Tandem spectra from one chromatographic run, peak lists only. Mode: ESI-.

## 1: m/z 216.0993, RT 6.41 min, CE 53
INTENSE: 91.9873, 91.9935, 131.0838 | MODERATE: 201.9084

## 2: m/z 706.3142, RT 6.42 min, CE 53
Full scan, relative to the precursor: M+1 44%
INTENSE: 79.9578, 91.9887, 514.2828 | MODERATE: 52.0155, 54.0582, 80.9659, 90.0424, 91.9949, 255.1152, 278.2358, 518.3351, 612.5897, 622.7913

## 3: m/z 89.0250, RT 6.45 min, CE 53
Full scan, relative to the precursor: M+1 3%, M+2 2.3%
INTENSE: 89.0251 | FAINT: 71.0139, 72.0073, 87.0097

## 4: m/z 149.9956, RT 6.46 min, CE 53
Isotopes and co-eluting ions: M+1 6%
INTENSE: 52.9372, 58.3685, 91.9912, 149.9959

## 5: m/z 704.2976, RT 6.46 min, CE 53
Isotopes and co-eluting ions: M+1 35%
INTENSE: 79.9577, 514.2856 | MODERATE: 80.9655, 106.9821 | FAINT: 89.0377, 91.9896, 93.9734, 111.0584, 117.1428, 480.3103

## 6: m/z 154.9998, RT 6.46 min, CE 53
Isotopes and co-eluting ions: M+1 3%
INTENSE: 55.0190, 74.5012, 81.0206, 155.0011

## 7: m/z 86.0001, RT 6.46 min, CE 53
INTENSE: 86.0003 | MODERATE: 63.1893, 63.4419, 74.3223

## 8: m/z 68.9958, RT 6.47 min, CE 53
INTENSE: 54.4682, 56.2022, 56.8887, 64.0422

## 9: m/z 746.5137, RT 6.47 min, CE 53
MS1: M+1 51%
INTENSE: 78.9595, 91.9911 | MODERATE: 178.9373, 202.9526, 746.5149

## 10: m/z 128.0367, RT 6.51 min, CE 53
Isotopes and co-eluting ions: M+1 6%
INTENSE: 128.0372 | MODERATE: 54.0624, 78.0699, 80.0408, 105.8903

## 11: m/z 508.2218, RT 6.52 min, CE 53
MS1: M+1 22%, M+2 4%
INTENSE: 79.9577 | MODERATE: 80.9656, 93.9741, 106.9820, 192.0332, 328.1604, 330.1754, 508.2257 | FAINT: 91.9913, 197.2496, 202.9500, 260.9529, 434.7218

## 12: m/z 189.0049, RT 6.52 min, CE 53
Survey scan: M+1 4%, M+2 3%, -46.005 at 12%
INTENSE: 59.0138, 91.9890 | MODERATE: 58.6652, 60.5088, 66.2168, 70.9712, 78.5769, 93.2730, 129.2393, 154.5484, 155.2935

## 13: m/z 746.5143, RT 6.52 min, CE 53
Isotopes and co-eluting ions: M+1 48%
INTENSE: 78.9595 | MODERATE: 52.1640, 53.5780, 55.4074, 59.8140, 68.7647, 80.0206, 86.8143, 124.3741, 137.6242, 247.4150, 488.5573

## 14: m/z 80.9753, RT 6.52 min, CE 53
INTENSE: 79.8902

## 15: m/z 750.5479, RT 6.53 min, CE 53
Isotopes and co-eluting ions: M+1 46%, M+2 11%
INTENSE: 78.9593, 91.9945 | MODERATE: 91.9881, 190.0676, 406.7666, 711.4224, 750.5452

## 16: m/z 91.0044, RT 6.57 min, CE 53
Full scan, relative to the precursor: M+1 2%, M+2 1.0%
INTENSE: 53.4288, 54.8125, 56.1453, 56.9427, 79.4384, 83.2893

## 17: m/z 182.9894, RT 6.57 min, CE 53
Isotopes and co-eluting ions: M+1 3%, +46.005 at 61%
INTENSE: 68.9959 | MODERATE: 112.9872

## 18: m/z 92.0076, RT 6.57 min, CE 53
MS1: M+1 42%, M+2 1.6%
INTENSE: 61.2901, 65.6406, 65.7507

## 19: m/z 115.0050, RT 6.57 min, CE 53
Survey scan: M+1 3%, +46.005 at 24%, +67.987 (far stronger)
INTENSE: 91.9898 | MODERATE: 58.6272, 65.9748, 71.0143, 85.8434, 101.8366

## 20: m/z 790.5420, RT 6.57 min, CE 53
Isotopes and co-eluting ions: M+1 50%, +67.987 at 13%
INTENSE: 78.9594 | MODERATE: 91.9889, 91.9936, 97.9935, 106.9745, 336.3585, 489.6980, 539.8143, 790.5463

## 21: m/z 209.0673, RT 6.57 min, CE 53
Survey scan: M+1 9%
INTENSE: 52.1507, 70.2220, 98.2873, 100.3543, 174.1672

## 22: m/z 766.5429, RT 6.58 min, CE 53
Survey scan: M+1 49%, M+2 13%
INTENSE: 78.9594, 91.9937 | MODERATE: 91.9875, 116.1060, 312.9138, 587.9912

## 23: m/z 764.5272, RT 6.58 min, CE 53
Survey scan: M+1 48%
INTENSE: 78.9595, 91.9928, 764.5251 | MODERATE: 86.8866, 102.9499, 150.0334, 242.1242

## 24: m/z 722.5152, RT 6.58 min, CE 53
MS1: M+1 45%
INTENSE: 78.9595, 91.9888 | MODERATE: 529.9225, 645.5393

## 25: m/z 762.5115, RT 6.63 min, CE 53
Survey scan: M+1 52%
INTENSE: 78.9595, 91.9883, 91.9946, 762.5087 | MODERATE: 110.9075, 350.7261, 468.0542, 475.3363, 751.0621

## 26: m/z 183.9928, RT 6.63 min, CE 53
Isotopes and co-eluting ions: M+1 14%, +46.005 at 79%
INTENSE: 68.9960, 91.9898 | MODERATE: 69.9991, 89.0148, 113.9910, 151.1641

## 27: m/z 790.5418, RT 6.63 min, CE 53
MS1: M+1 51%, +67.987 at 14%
INTENSE: 78.9595, 507.2116 | MODERATE: 388.8802, 526.9127, 760.2242

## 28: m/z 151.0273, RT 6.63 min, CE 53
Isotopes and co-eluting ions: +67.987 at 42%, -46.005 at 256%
INTENSE: 91.9885, 91.9948, 114.9416, 151.0276 | MODERATE: 59.8938, 89.8856

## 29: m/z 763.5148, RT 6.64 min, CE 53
INTENSE: 78.9594, 91.9894, 91.9957 | MODERATE: 59.0137, 76.9275, 103.0522, 298.0899, 349.8616, 489.9799, 527.1974, 529.1971

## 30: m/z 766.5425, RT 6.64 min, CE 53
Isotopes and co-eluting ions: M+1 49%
INTENSE: 78.9596, 91.9929 | MODERATE: 61.0368, 102.1316, 126.0708, 180.8611, 267.8035, 633.3976

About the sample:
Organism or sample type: Mus musculus
Mass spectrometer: Thermo Q Exactive Orbitrap
Study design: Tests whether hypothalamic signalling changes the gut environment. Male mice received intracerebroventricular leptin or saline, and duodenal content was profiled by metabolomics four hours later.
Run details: material: duodenum intestinal content; time: 4 h after injection; treatment: vehicle (saline); treatment group: Vehicle; chromatography: HILIC; Merck SeQuant ZIC-HILIC (150 x 2.1 mm, 5 µm)
Project: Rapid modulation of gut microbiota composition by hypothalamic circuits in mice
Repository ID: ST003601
